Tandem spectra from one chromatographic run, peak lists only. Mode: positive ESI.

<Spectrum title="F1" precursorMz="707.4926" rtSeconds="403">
<mass_to_charge>133.086 177.116 184.073 331.165 470.324 504.305 644.011 707.491</mass_to_charge>
<ab>1 1 2 1 1 1 1 100</ab>
</Spectrum>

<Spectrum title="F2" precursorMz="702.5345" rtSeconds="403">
<mass_to_charge>104.112 133.086 135.106 177.112 179.124 184.072 204.131 219.118 221.141 283.177 309.182 325.995 371.217 380.006 503.307 505.318 506.314 510.089 644.005 645.010 702.535</mass_to_charge>
<ab>5 100 5 56 6 17 5 7 15 5 5 4 5 5 27 8 6 4 16 8 7</ab>
</Spectrum>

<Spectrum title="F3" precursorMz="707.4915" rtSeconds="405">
<mass_to_charge>177.118 184.070 249.125 333.166 474.937 516.122 647.064 707.492</mass_to_charge>
<ab>1 3 1 1 1 1 1 100</ab>
</Spectrum>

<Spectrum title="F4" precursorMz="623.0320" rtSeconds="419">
<mass_to_charge>245.939 269.936 287.949 289.941 290.929 291.939 331.953 333.950 351.961 353.957 373.968 393.971 413.977 415.972 455.986 457.984 475.994 477.989 478.982 540.006 541.008 558.015 559.018 623.033</mass_to_charge>
<ab>4 5 4 6 3 4 8 4 10 4 4 23 14 14 22 6 20 38 4 100 13 33 4 99</ab>
</Spectrum>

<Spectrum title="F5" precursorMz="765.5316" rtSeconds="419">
<mass_to_charge>184.074 185.077 623.502 765.532</mass_to_charge>
<ab>11 4 2 100</ab>
</Spectrum>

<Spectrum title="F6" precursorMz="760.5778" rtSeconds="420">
<mass_to_charge>133.085 151.981 177.113 184.073 185.078 221.134 309.187 549.345 575.508 739.962 760.579</mass_to_charge>
<ab>15 5 14 100 7 6 5 7 5 5 8</ab>
</Spectrum>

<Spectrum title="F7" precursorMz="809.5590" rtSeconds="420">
<mass_to_charge>184.075 185.081 747.380 748.554 807.432 809.559</mass_to_charge>
<ab>64 9 5 6 6 100</ab>
</Spectrum>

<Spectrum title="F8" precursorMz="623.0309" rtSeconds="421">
<mass_to_charge>287.946 289.944 290.927 329.959 331.955 351.960 353.956 373.964 393.972 395.965 413.977 415.973 455.987 457.982 475.995 477.990 478.986 540.007 541.009 558.017 559.020 623.033</mass_to_charge>
<ab>4 7 4 4 13 9 5 5 21 5 14 14 21 5 20 37 5 100 11 32 4 95</ab>
</Spectrum>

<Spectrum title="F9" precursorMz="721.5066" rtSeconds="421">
<mass_to_charge>120.081 133.083 177.111 184.074 217.085 277.824 319.260 505.310 721.506</mass_to_charge>
<ab>1 1 1 3 1 1 1 1 100</ab>
</Spectrum>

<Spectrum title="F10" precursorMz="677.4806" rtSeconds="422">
<mass_to_charge>175.021 177.113 184.074 202.001 257.105 674.551 677.481</mass_to_charge>
<ab>1 1 2 1 1 1 100</ab>
</Spectrum>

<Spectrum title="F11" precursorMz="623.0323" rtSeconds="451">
<mass_to_charge>204.975 287.946 289.943 290.927 291.938 309.954 311.949 329.957 331.954 333.948 349.963 351.961 353.953 373.964 393.971 395.965 413.978 415.973 455.987 457.982 475.994 477.989 478.989 540.006 541.010 558.016 559.019 623.031</mass_to_charge>
<ab>4 5 7 4 5 4 4 5 14 4 4 10 5 4 21 6 15 14 21 6 22 38 5 100 12 34 4 97</ab>
</Spectrum>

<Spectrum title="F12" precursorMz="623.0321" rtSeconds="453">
<mass_to_charge>204.973 287.947 289.942 329.958 331.953 349.965 351.960 353.953 391.977 393.970 413.978 415.972 455.986 457.982 475.993 477.990 478.987 540.005 541.008 558.016 559.019 623.030</mass_to_charge>
<ab>4 5 7 4 11 4 10 4 3 20 17 15 18 7 21 38 5 100 12 31 4 92</ab>
</Spectrum>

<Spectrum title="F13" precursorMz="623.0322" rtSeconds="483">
<mass_to_charge>245.938 269.938 289.943 290.928 291.940 329.958 331.954 333.946 349.963 351.959 353.957 373.966 393.970 395.966 413.977 415.972 455.987 457.985 475.993 477.989 478.988 540.007 541.010 558.015 559.020 623.032</mass_to_charge>
<ab>4 4 7 4 4 4 11 3 4 8 4 4 20 4 12 14 20 5 23 40 4 100 10 33 4 92</ab>
</Spectrum>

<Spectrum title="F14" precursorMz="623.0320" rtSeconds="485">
<mass_to_charge>125.992 274.931 287.947 289.942 290.926 291.939 331.954 349.966 351.959 353.954 373.965 393.969 413.974 415.971 455.985 457.986 475.993 477.989 478.986 540.006 541.009 558.016 559.019 623.032</mass_to_charge>
<ab>4 4 5 8 5 4 13 4 8 5 4 22 12 17 18 6 23 38 6 100 11 34 4 96</ab>
</Spectrum>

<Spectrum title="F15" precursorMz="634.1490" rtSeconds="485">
<mass_to_charge>167.056 242.850 266.137 269.994 301.060 305.021 355.076 357.062 358.069 359.036 363.028 433.081 444.225 634.150</mass_to_charge>
<ab>17 10 12 12 21 10 11 17 14 12 11 11 11 100</ab>
</Spectrum>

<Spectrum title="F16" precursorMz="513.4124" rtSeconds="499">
<mass_to_charge>153.123 227.199 256.261 257.260 283.262 354.336 511.295 513.412</mass_to_charge>
<ab>4 5 18 5 8 4 7 100</ab>
</Spectrum>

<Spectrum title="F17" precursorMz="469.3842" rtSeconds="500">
<mass_to_charge>183.053 230.249 283.261 347.283 469.384</mass_to_charge>
<ab>6 9 7 5 100</ab>
</Spectrum>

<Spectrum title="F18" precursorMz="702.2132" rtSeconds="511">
<mass_to_charge>167.055 173.132 184.077 185.084 223.063 224.064 225.046 226.045 227.024 252.271 264.268 265.269 268.002 268.980 281.047 285.007 286.007 297.086 299.062 300.063 301.061 303.017 341.015 355.070 356.075 357.077 359.028 360.027 361.031 362.033 371.099 372.111 373.081 429.092 430.086 431.087</mass_to_charge>
<ab>19 23 15 7 94 17 39 13 13 8 28 12 7 11 14 48 8 16 100 23 13 10 12 90 40 30 49 30 32 10 10 8 22 17 14 8</ab>
</Spectrum>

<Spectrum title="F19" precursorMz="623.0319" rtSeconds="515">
<mass_to_charge>125.992 269.936 287.947 289.943 291.939 331.954 333.949 351.959 353.956 373.963 393.970 413.977 415.973 455.986 457.982 475.993 477.989 478.988 540.006 541.010 558.017 559.016 623.032</mass_to_charge>
<ab>4 4 4 8 4 10 5 7 5 4 21 14 12 17 5 22 34 5 93 11 31 5 100</ab>
</Spectrum>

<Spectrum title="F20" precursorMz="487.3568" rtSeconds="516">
<mass_to_charge>184.086 249.122 259.114 277.123 278.127 279.133 319.167 320.170 375.230 487.361</mass_to_charge>
<ab>4 2 4 100 27 4 37 8 3 4</ab>
</Spectrum>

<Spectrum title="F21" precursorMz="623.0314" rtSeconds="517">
<mass_to_charge>287.948 289.942 290.926 291.940 329.959 331.952 333.950 351.961 353.958 373.960 393.969 395.968 413.976 415.972 455.987 457.984 475.993 477.989 478.988 540.006 541.009 558.017 559.020 623.032</mass_to_charge>
<ab>4 7 4 5 4 10 4 8 4 4 22 4 15 15 19 6 23 33 4 100 12 31 4 100</ab>
</Spectrum>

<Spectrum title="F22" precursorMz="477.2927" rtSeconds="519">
<mass_to_charge>147.119 177.009 177.093 223.000 253.042 254.049 271.051 272.043 307.105 309.106 310.105 350.138 363.164 365.171 366.171</mass_to_charge>
<ab>10 6 3 3 100 17 3 3 5 41 6 3 3 10 4</ab>
</Spectrum>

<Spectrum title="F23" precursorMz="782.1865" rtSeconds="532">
<mass_to_charge>109.088 140.075 167.061 184.073 223.063 225.065 231.127 268.001 299.062 300.059 301.054 303.054 305.021 355.073 356.072 357.069 358.069 359.022 360.035 361.028 373.108 375.095 376.098 430.083 432.084 447.116 448.121 782.189</mass_to_charge>
<ab>5 4 10 27 7 5 4 6 9 15 11 5 5 20 14 26 17 15 8 12 10 6 6 6 5 4 4 100</ab>
</Spectrum>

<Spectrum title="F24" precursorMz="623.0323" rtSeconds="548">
<mass_to_charge>287.949 289.944 290.927 291.937 331.954 333.949 351.960 353.956 373.965 393.971 395.968 413.978 415.974 455.988 457.985 475.992 477.990 478.986 540.006 541.010 558.017 623.032</mass_to_charge>
<ab>5 6 4 4 10 4 8 4 4 24 4 15 13 19 6 23 35 4 99 12 32 100</ab>
</Spectrum>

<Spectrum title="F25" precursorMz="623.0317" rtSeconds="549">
<mass_to_charge>125.993 287.946 289.944 291.938 331.954 333.952 351.961 353.955 373.965 393.970 413.977 415.972 455.988 457.984 475.992 477.990 478.988 540.006 541.009 558.017 559.015 623.032</mass_to_charge>
<ab>4 4 6 4 11 4 8 5 5 21 14 13 18 6 22 35 5 100 12 31 4 100</ab>
</Spectrum>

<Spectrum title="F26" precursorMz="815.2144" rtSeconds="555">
<mass_to_charge>149.044 167.057 184.074 189.110 221.085 225.044 226.045 239.096 240.091 241.100 269.980 281.048 283.026 285.012 286.992 299.062 300.061 301.056 303.024 341.015 342.020 344.983 345.977 355.069 356.070 357.070 359.029 360.030 373.085 374.083 375.078 400.987 415.035 417.038 418.996 419.993</mass_to_charge>
<ab>10 38 47 6 22 35 9 58 17 6 7 10 6 33 5 96 16 7 12 6 6 14 7 100 26 21 36 15 12 5 5 7 20 6 12 12</ab>
</Spectrum>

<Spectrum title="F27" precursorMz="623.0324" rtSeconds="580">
<mass_to_charge>269.937 287.947 289.943 290.927 291.938 309.950 331.955 333.950 351.960 353.955 373.965 391.974 393.971 395.967 413.977 415.972 455.988 457.982 475.994 477.989 540.007 541.009 558.017 623.033</mass_to_charge>
<ab>4 4 7 4 4 4 11 4 10 4 4 4 24 5 14 14 21 7 21 39 100 13 34 96</ab>
</Spectrum>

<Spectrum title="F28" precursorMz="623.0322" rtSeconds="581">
<mass_to_charge>289.944 290.928 311.946 331.954 351.960 353.956 373.966 393.970 395.966 413.975 415.973 455.987 457.986 475.994 477.990 478.988 540.006 541.008 558.017 559.018 623.032</mass_to_charge>
<ab>7 4 3 12 8 4 4 22 4 14 13 16 5 24 39 4 100 12 32 5 91</ab>
</Spectrum>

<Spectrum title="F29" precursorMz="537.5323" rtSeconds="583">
<mass_to_charge>254.248 281.296 282.279 283.283 299.306 300.306 307.109</mass_to_charge>
<ab>2 19 100 21 12 3 3</ab>
</Spectrum>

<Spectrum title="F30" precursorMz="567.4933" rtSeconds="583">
<mass_to_charge>95.085 102.098 108.092 149.082 151.113 232.223 266.288 268.262 269.273 278.285 279.283 281.299 282.279 283.282 296.295 297.296 299.310 300.311 310.309 311.314 315.303 327.333 328.339 527.010 546.519 547.522 548.547 549.527 567.496</mass_to_charge>
<ab>3 4 3 3 3 3 3 19 8 26 4 14 55 14 29 8 7 3 46 7 4 12 3 3 19 27 5 5 100</ab>
</Spectrum>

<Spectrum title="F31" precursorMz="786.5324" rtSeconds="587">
<mass_to_charge>123.092 124.087 125.085 439.203 495.266 496.268 551.327 552.331 553.336 607.389 608.392 609.394 663.451 664.455</mass_to_charge>
<ab>2 100 8 7 42 11 40 15 4 35 15 4 21 10</ab>
</Spectrum>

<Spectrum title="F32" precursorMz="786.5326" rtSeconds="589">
<mass_to_charge>123.088 124.088 125.082 177.115 184.076 235.205 279.237 439.202 440.207 495.263 496.270 551.330 552.332 553.335 559.524 607.397 608.395 609.447 663.452 664.449 702.978</mass_to_charge>
<ab>7 100 36 5 4 4 4 5 10 26 17 24 15 7 8 39 12 5 20 6 4</ab>
</Spectrum>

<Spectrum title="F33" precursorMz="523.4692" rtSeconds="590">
<mass_to_charge>123.121 197.144 523.466</mass_to_charge>
<ab>3 3 100</ab>
</Spectrum>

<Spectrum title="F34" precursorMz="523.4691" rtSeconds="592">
<mass_to_charge>153.091 190.904 192.040 523.470</mass_to_charge>
<ab>5 7 5 100</ab>
</Spectrum>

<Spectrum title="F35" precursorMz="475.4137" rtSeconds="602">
<mass_to_charge>107.050 108.052 121.067 147.086 149.060 150.062 163.112 205.129 206.121 251.050 363.163 473.336</mass_to_charge>
<ab>100 4 10 3 37 3 34 3 3 3 3 5</ab>
</Spectrum>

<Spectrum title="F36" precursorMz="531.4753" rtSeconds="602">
<mass_to_charge>107.050 108.052 147.082 149.061 149.098 150.061 163.111 164.117 165.112 167.069 189.089 189.124 205.123 206.125 219.174 220.171 252.060 515.439 516.460</mass_to_charge>
<ab>100 10 14 49 3 4 43 4 5 4 5 3 12 6 11 3 3 5 4</ab>
</Spectrum>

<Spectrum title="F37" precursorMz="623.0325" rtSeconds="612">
<mass_to_charge>125.992 204.973 245.935 247.933 269.936 287.947 289.943 290.924 291.938 292.926 329.958 331.953 333.951 351.959 353.954 373.965 393.972 395.965 413.977 415.972 455.988 457.983 475.995 477.989 478.990 540.006 541.011 558.016 559.022 623.031</mass_to_charge>
<ab>4 3 3 3 3 5 7 4 4 4 4 18 6 10 4 5 24 4 16 14 18 6 22 46 8 100 15 37 5 96</ab>
</Spectrum>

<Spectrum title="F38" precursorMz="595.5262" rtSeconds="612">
<mass_to_charge>159.981 227.053 271.123 310.312 311.320 327.334 382.155 593.380 593.471 593.501 593.538 595.526</mass_to_charge>
<ab>4 4 4 34 6 8 5 5 4 4 5 100</ab>
</Spectrum>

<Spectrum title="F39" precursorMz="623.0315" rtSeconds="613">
<mass_to_charge>269.937 287.949 289.945 290.926 291.935 329.961 331.952 333.947 349.968 351.961 353.957 373.966 393.971 413.978 415.975 455.988 457.983 475.992 477.989 540.006 541.010 558.019 559.025 623.032</mass_to_charge>
<ab>4 5 4 4 5 4 14 5 4 8 4 5 26 13 13 21 5 16 40 100 12 36 4 99</ab>
</Spectrum>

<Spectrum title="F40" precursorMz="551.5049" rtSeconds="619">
<mass_to_charge>337.174 551.501</mass_to_charge>
<ab>6 100</ab>
</Spectrum>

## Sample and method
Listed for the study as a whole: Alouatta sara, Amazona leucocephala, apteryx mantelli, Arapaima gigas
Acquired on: maXis
Run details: order: struthioniformes; extract: methanol (100%); method: positive ESI, C18, maXis qTOF; material: feces
Project: BileAcid - AnimalExtracts 88 positive
Tags: bile acid, animal extract
